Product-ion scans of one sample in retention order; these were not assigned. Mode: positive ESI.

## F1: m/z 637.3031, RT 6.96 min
95.0877 148
173.0870 117
184.0709 534
205.1239 126
257.1396 117
311.2637 115
337.0265 182
363.2508 117
370.3736 146
375.2397 151
393.0786 326
460.7129 144
525.1767 377
525.2697 124
581.2439 999
581.3555 117
582.2455 430
637.3058 563

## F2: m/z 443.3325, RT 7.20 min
130.0901 45
142.9338 43
143.0860 45
145.1332 42
192.1302 50
193.1537 57
198.0800 50
207.0989 44
263.0190 43
283.2919 76
289.6910 44
307.1152 51
311.2991 51
324.2698 157
329.2404 45
355.3689 44
377.2687 45
443.3336 999

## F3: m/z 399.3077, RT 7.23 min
91.0555 158
92.8604 151
98.0979 151
105.0764 129
134.0945 144
140.9233 129
149.0893 146
161.1254 139
184.0694 160
213.0036 160
217.1071 134
264.9598 134
311.2943 216
321.1001 185
331.2124 139
335.2037 132
339.1786 141
399.3052 999

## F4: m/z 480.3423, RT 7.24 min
107.0909 125
119.0884 151
133.0848 364
177.1081 149
184.0741 202
198.0491 133
203.1815 118
264.2711 125
283.1760 125
287.1321 133
308.2029 129
308.3277 999
309.3303 149
326.3358 317
327.3362 161
339.3111 176
406.3095 129
409.4151 120

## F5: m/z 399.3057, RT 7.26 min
113.1093 71
122.1027 76
135.0792 68
138.9975 77
151.1496 91
153.0546 87
177.1616 87
184.0694 121
190.0638 75
199.1387 68
235.1348 85
242.1480 76
283.2683 72
292.0028 78
314.1638 71
334.2654 70
339.2225 77
399.3053 999

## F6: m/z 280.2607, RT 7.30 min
91.0592 154
105.0689 236
107.0908 227
111.0806 176
121.0287 348
121.1075 166
134.0567 244
147.1202 166
149.0224 999
151.0595 801
167.0860 208
186.1285 159
199.1330 159
212.1001 176
223.1244 169
234.1208 212
249.1512 203
278.1959 166

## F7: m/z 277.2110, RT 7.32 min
129.0242 134
134.0586 145
149.0223 999
150.0517 193
151.0610 271
166.0863 139
169.1047 167
177.1296 141
186.1244 128
190.1403 117
192.0996 115
201.1463 134
222.1159 130
233.1136 141
234.1278 286
248.1475 152
249.1541 106
259.2187 108

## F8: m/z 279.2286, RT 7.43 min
89.0954 154
95.0888 243
107.0862 325
109.0643 248
118.0709 154
135.1095 157
136.1205 159
149.0211 999
150.0275 225
151.0272 145
159.1210 182
166.0861 288
167.0370 168
207.1070 150
220.1053 143
234.1264 248
237.1228 201
248.1448 145

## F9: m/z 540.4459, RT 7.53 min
109.1036 142
123.0467 148
133.0858 999
163.1501 146
175.1459 134
177.1109 368
177.1437 148
182.1541 150
184.0727 300
190.0746 132
211.0881 138
221.1387 177
233.0301 132
297.1370 132
306.1820 158
327.2054 169
328.2042 185
538.3236 162

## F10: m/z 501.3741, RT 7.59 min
93.0711 71
102.0565 113
133.0584 85
165.0471 79
166.0675 73
171.1130 68
184.0665 73
203.1786 77
261.2453 72
267.2943 73
269.1858 75
272.1224 75
278.1726 80
283.1610 69
301.1352 94
428.1089 72
498.8857 78
501.3742 999

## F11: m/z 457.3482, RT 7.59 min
116.1095 101
135.1183 54
149.1280 53
156.1375 120
156.9368 60
159.1207 54
174.1495 238
184.0730 69
202.2162 57
211.0852 67
222.1427 63
299.0795 59
314.2763 54
325.3068 79
331.2266 55
352.3509 102
455.5477 59
457.3487 999

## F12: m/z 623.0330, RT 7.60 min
96.0475 207
140.0821 210
184.0693 693
184.9116 238
293.1688 283
301.1697 276
306.2515 217
311.2075 231
343.1913 217
351.2510 220
353.2696 427
367.1823 272
474.2331 238
477.9892 220
514.0322 293
540.0458 210
573.2267 217
623.0342 999

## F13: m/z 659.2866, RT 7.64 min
99.0846 92
109.1015 105
124.0829 96
146.0612 105
251.1411 101
281.1643 99
329.2147 105
350.7594 108
351.2361 99
353.2630 125
370.1670 104
378.3353 93
555.0271 102
583.2616 98
585.2522 101
623.4571 105
639.2988 105
659.2866 999

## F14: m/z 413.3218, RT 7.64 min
125.0585 83
129.0988 80
133.1019 83
135.0837 84
136.1090 78
159.1357 97
163.1476 83
181.0853 82
184.0662 88
208.1010 78
209.0857 80
270.1193 83
313.2813 87
323.9092 90
342.9005 98
357.2272 121
380.4291 95
413.3212 999

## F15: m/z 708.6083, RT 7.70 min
95.0857 36
95.8606 35
184.0730 137
286.8860 30
343.2007 31
351.2100 40
351.2503 115
353.2627 132
373.3134 32
376.3177 43
378.3308 999
378.3791 64
379.2808 149
379.3362 239
380.2890 41
380.3307 32
383.3058 30
565.5533 47

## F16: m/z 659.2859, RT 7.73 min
103.0407 63
130.0513 63
157.0862 68
177.1111 63
184.0709 251
224.1290 69
259.1227 68
266.2586 68
323.1833 162
368.2076 72
378.3283 182
379.2729 64
406.1953 63
583.2433 73
583.2734 76
609.2349 65
639.3467 89
659.2844 999

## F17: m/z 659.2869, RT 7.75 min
109.1015 136
111.0743 136
126.0568 127
133.0859 129
184.0697 150
201.1605 123
239.0370 125
267.1257 136
304.2654 154
321.1249 138
323.1793 163
333.2375 181
344.2049 138
360.1660 178
379.2703 161
393.2128 121
599.3674 225
659.2854 999

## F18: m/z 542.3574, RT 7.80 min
111.0848 113
120.9676 105
124.0475 100
125.0013 104
173.1315 99
176.9904 561
178.0011 105
210.2255 110
267.1170 100
273.2319 108
334.2761 105
392.3815 127
481.3014 111
499.3163 999
499.4020 99
500.3160 386
501.3271 218
525.3234 97

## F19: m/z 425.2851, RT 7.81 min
113.0501 116
120.0882 175
121.0648 130
123.1217 133
138.9669 113
165.1646 104
168.0406 108
184.0720 138
184.0935 113
186.1218 108
194.1216 116
212.1088 109
222.1109 116
223.1155 111
250.7570 128
262.1490 118
282.3422 140
425.2831 999

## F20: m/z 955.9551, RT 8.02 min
223.7512 138
236.2300 116
272.2010 116
286.1154 109
315.1718 118
318.1041 109
319.0975 110
319.1295 131
319.2553 165
320.0818 116
320.2597 110
321.2366 256
322.2405 116
366.1428 116
637.3046 999
638.3085 393
659.2944 299
661.3082 112

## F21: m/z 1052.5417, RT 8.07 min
166.0523 71
168.0646 76
221.1751 67
366.1371 999
366.7904 65
367.1371 86
368.1576 79
404.4349 80
416.3946 71
429.1624 73
512.1948 253
520.5057 91
528.1843 87
636.4288 71
731.2716 108
797.5068 71
844.6052 101
877.3450 191

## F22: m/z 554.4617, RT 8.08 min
133.0875 999
134.0888 146
135.0030 151
157.1812 160
166.0985 172
203.1107 141
208.1071 162
219.0873 153
223.0772 148
247.1694 165
251.1163 371
263.1909 192
264.1291 144
293.1693 144
328.2601 151
337.1574 144
419.1871 144
448.3141 153

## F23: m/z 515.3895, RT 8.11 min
102.0666 102
103.0711 103
112.0548 120
112.9593 100
133.0860 109
159.9921 125
168.0691 105
172.0713 102
184.0667 190
207.1016 103
248.1241 168
249.1293 110
353.2061 131
405.2508 114
408.2856 112
456.3027 131
497.0365 107
515.3936 999

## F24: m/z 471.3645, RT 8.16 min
102.0686 102
133.0882 75
138.0593 82
159.1183 90
181.0791 102
184.0701 140
190.0281 77
209.0784 73
255.2054 78
267.1125 74
291.8771 123
301.7635 73
333.2776 85
352.3100 75
358.1845 73
370.2322 77
469.3440 82
471.3652 999

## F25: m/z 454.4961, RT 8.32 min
95.0876 121
98.9223 152
104.1046 123
110.1127 129
115.0900 135
133.0995 121
150.0468 150
153.0482 121
183.9855 140
198.2167 152
226.2538 273
230.2510 121
254.2854 305
263.2732 148
277.1787 133
317.2962 156
436.4908 230
454.4964 999

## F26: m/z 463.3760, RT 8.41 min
109.0650 319
109.1012 346
111.1184 359
137.0566 259
137.1314 229
139.0744 471
149.0602 300
175.1125 359
177.0894 999
187.1076 237
193.0837 229
193.1260 335
221.1532 294
263.1929 229
326.2713 242
403.3553 308
445.3725 234
461.4259 226

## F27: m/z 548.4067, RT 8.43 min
88.9155 74
98.9850 114
155.0085 342
155.0476 74
173.0190 125
184.0719 104
185.0777 96
192.0832 76
209.0771 81
283.1444 75
376.3924 999
376.4541 132
377.3973 480
394.4011 447
395.3993 156
474.3676 169
530.3959 95
548.4064 228

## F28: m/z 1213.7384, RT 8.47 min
57.0823 56
126.0545 64
168.0611 84
204.0834 63
204.1087 57
290.0526 60
293.1006 55
366.1373 999
367.1390 170
368.1441 62
409.1773 68
524.5060 52
528.1963 138
549.4113 56
667.5541 63
690.2378 52
690.2524 82
810.5955 51

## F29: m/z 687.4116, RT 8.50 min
126.0554 176
138.0552 542
168.0657 527
184.0723 194
186.0759 374
187.0804 150
204.0854 999
217.0823 141
219.1195 141
236.1387 174
271.1300 141
366.1378 758
436.1873 155
455.2766 157
502.4873 163
512.1970 244
512.2945 146
520.4986 738

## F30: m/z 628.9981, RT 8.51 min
138.0514 272
168.0630 322
169.0719 124
184.0681 136
197.0420 204
204.0849 366
205.0909 115
256.0763 122
264.2685 115
271.1169 124
274.0891 999
275.0928 139
292.1018 355
321.2462 112
366.1380 549
367.1414 172
368.1367 184
520.5105 186

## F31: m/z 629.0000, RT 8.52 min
138.0563 366
139.0544 184
168.0642 517
169.0679 196
184.0576 210
186.0760 190
197.0423 244
198.0489 172
204.0827 749
205.0854 176
256.0780 250
264.2677 290
269.0968 270
274.0901 791
275.0895 198
292.1005 286
366.1370 999
502.4974 258

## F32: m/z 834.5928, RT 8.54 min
184.0714 999
185.0731 130
186.0812 126
236.2372 158
264.2685 447
265.2677 73
284.1051 60
459.3442 105
462.4635 85
474.3067 61
474.4642 179
492.4748 960
493.4769 418
494.4703 171
654.6140 64
816.5841 153
817.5845 100
818.5856 68

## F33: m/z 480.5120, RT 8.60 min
114.0815 118
121.0658 103
134.1012 103
138.0536 98
139.0535 100
144.0645 115
167.0705 111
186.2220 137
209.0913 109
228.2724 139
249.1007 103
268.1137 113
309.1873 100
385.3335 103
401.1551 105
439.3016 101
463.2545 139
480.5135 999

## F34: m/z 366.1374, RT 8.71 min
107.0970 529
109.0974 659
123.0866 779
125.8427 599
133.0768 699
138.0556 999
162.1286 579
163.1426 569
181.1041 500
184.0693 689
196.1988 529
214.0005 559
219.1342 500
258.2023 569
281.1079 519
285.6989 619
290.2392 669
361.2722 549

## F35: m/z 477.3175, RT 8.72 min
107.0518 250
125.0684 323
135.0537 276
153.0533 917
181.0774 245
193.0735 263
207.1131 310
215.0486 388
231.0561 284
239.1292 271
254.1839 280
365.1909 999
388.7479 254
418.2909 357
466.0102 293
475.3123 370
475.4067 319
477.3177 685

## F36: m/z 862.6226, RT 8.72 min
109.1015 84
121.1037 51
149.1281 72
178.9891 67
184.0725 339
262.2502 269
263.2541 102
280.2637 54
490.4873 57
500.4865 251
502.4988 61
518.4930 999
519.4940 348
520.5051 120
617.5455 51
700.4599 51
842.6046 96
843.5978 75

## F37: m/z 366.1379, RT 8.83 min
109.1014 746
111.0764 746
124.1205 718
124.9989 943
134.0460 859
138.0545 844
139.1098 816
149.0891 844
174.0742 816
228.0803 929
230.0870 647
242.1044 802
260.2374 718
262.0716 661
263.2345 802
303.7277 999
326.3499 647
350.2904 886

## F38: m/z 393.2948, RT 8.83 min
121.0276 67
122.0476 83
123.0444 76
123.0797 74
139.1168 78
143.0833 104
149.0213 999
150.0276 105
167.0296 77
184.0712 126
235.0979 85
264.2740 73
299.1275 69
327.2590 87
329.3083 69
353.2916 71
391.3031 78
393.2944 70

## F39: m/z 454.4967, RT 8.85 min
153.0530 434
154.0565 200
171.0612 453
172.0709 135
198.2236 181
226.2487 357
228.2301 135
230.1410 151
230.2445 208
245.2318 149
254.1802 133
254.2797 279
258.2728 149
264.2669 181
413.2641 173
436.4832 453
437.4902 185
454.4971 999

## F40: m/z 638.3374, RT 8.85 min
185.1311 155
193.0455 159
213.1589 159
223.0468 260
241.1975 157
271.2009 305
279.1108 374
280.1562 245
286.3102 226
330.2031 157
335.1729 593
355.2517 228
453.1225 236
477.3281 165
485.2603 157
509.1800 999
510.1873 168
565.2436 595

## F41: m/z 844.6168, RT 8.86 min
177.1109 96
184.0721 999
185.0924 98
196.1009 96
204.0828 116
220.1176 104
349.1228 133
365.1848 104
392.3217 101
406.1908 99
441.2796 94
445.3672 99
454.4977 129
458.3386 93
477.3140 150
781.5779 98
841.6688 94
842.4673 148

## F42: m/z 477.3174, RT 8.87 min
121.0659 162
153.0528 659
155.0661 233
171.0654 335
184.0708 195
192.0307 160
247.2439 206
253.0659 209
256.3051 164
305.1696 202
311.2971 158
365.1883 544
366.1908 180
377.2970 158
417.2939 309
419.3475 182
475.4309 162
477.3142 999

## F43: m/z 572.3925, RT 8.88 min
103.0763 157
109.1020 175
123.1186 190
125.0945 157
176.9866 160
220.1326 219
248.1268 239
253.0631 180
266.1357 209
267.2753 285
285.2799 305
286.2787 229
394.4038 165
400.2420 202
402.4076 251
436.4816 199
460.2662 280
572.3899 999

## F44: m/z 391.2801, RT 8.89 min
95.0800 57
98.0763 50
106.1161 59
113.0565 56
121.0265 98
149.0220 999
150.0260 114
151.0265 65
167.0285 108
180.0759 52
191.1039 40
203.1730 40
203.1929 40
265.2091 43
279.1527 112
343.2802 46
349.2352 56
391.2762 63

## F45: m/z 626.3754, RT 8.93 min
131.0689 138
151.0396 134
165.0855 132
167.0270 169
168.0636 214
204.0854 411
251.1319 145
256.2610 187
264.2657 999
264.7592 165
265.2686 482
274.0882 146
282.2737 285
366.1400 311
502.4953 187
616.3648 145
622.0538 149
624.0455 195

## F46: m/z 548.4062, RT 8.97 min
95.0897 100
132.1018 94
155.0096 392
158.0745 105
165.0865 119
184.0721 172
208.2102 94
248.1254 159
266.1551 95
311.1201 95
364.7869 125
376.3915 999
377.3937 245
394.3999 290
474.3686 97
502.4354 105
531.4003 105
548.4078 128

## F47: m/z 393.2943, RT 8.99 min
121.0274 87
135.1208 77
149.0221 999
150.0307 185
151.0323 82
163.0718 84
163.1477 81
167.0349 100
167.1350 100
179.1008 66
185.0847 88
204.9732 78
236.2089 66
237.2243 69
281.1683 85
335.2474 80
339.2848 68
393.2982 82

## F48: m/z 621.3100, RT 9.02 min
159.0733 326
177.1141 278
185.0754 271
216.1433 498
223.0489 271
243.1713 329
271.2051 512
272.2054 329
279.1144 999
335.1746 534
336.1786 329
453.1179 541
477.9825 406
509.1841 772
509.2938 296
510.1872 721
540.0056 732
565.2405 380

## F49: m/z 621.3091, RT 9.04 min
121.0762 115
159.0417 138
215.0915 282
222.9994 430
241.1334 119
271.1392 336
272.1474 131
279.0481 443
280.0497 146
282.2101 107
335.0978 426
336.1060 111
453.0169 288
454.0244 115
509.0667 999
510.0772 238
539.8866 144
565.1251 165

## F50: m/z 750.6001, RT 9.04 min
97.0822 57
130.0691 88
184.0303 999
185.0367 100
206.0748 64
233.0592 79
256.0403 58
267.2111 66
303.2470 54
360.2419 101
361.2179 62
413.1690 939
414.1736 218
415.2746 54
746.4234 60
747.4364 58
747.6868 65
748.4350 81

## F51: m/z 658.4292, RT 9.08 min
61.0112 78
140.0704 76
184.0725 999
193.1177 84
264.3002 76
274.0887 103
284.1790 93
292.1547 189
310.1566 78
319.1821 86
319.2613 86
322.2374 76
333.2776 78
437.2714 82
455.3487 82
460.4657 91
498.3269 82
658.4278 309

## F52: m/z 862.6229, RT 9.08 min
177.1166 153
179.1328 180
184.0710 999
185.0759 255
186.0731 223
264.2677 189
309.2856 203
410.3285 171
465.3340 153
501.4805 169
518.4922 586
520.5067 244
521.5132 399
538.5156 250
538.5948 203
539.5190 198
842.6308 180
860.6128 196

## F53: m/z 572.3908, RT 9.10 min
177.0477 160
202.1206 128
204.1316 118
213.1145 91
230.1191 119
230.1535 79
234.8269 98
248.1237 228
249.1282 85
250.1389 83
266.1369 483
267.1345 80
400.2431 97
460.2665 271
461.2756 86
512.3705 228
527.3496 116
572.3917 999

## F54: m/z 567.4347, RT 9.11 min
111.1225 121
128.0801 115
132.8750 117
147.1153 121
147.9700 121
174.1241 201
182.0496 119
202.1187 187
204.1344 119
209.1088 123
220.1281 140
248.1251 999
249.1271 150
266.1383 480
267.1400 230
383.8798 131
521.6859 125
565.4220 144

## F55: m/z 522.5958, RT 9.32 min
141.1264 95
152.1189 85
166.1138 73
196.0597 72
210.1248 75
224.1115 76
245.1079 84
250.1426 78
251.1824 73
270.2816 72
296.1441 73
459.8177 89
480.5102 80
481.5205 111
482.5157 75
485.3712 75
508.9080 95
522.5969 999

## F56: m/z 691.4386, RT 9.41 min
184.0705 999
186.0754 145
215.1211 152
239.0889 161
239.1442 147
251.0896 753
263.1505 143
269.1015 241
323.2438 138
324.0663 133
325.1660 180
376.2299 138
387.2085 129
633.4324 131
679.3300 138
688.4744 143
689.4792 192
691.4387 741

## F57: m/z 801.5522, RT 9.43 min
136.0280 32
158.0994 26
181.9772 27
184.0716 999
185.0779 44
186.0731 24
203.1402 29
219.1732 960
220.1755 215
221.1781 23
259.1678 24
319.1512 26
337.3324 27
351.0948 29
441.3376 31
785.6452 23
797.6921 23
799.6309 38

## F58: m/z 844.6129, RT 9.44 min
142.1696 70
171.0117 75
184.0730 999
185.0754 152
223.0562 81
264.2686 113
265.2705 65
269.2480 68
338.3371 101
361.3188 65
365.3300 66
372.0474 66
383.1598 87
387.2705 65
405.6670 92
431.3492 74
549.4781 74
844.6160 102

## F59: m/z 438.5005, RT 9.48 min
100.0825 89
111.1164 113
112.1160 134
116.0690 102
125.1326 107
137.0594 136
163.1454 104
167.9894 105
169.0473 96
183.0919 125
195.1175 113
262.1398 100
270.3290 94
305.3171 96
370.3475 93
405.3808 149
426.1581 124
438.4987 999

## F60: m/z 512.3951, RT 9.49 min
107.0478 98
117.0540 108
123.1244 165
125.0637 102
135.0401 111
137.0571 98
141.9210 110
166.1114 115
180.1507 136
181.0475 999
182.0514 219
193.1566 98
199.0587 267
215.1287 102
228.2309 115
352.3553 124
407.3116 137
454.4165 152

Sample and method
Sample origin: Homo sapiens
Mass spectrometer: maXis
Preparation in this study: Sputum metabolites extracted with ethyl acetate and methanol; LC-MS/MS on a maXis qTOF; molecular networking in GNPS.
Material: sputum
Clinical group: cystic fibrosis
Data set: Rapid Response CF94
MassIVE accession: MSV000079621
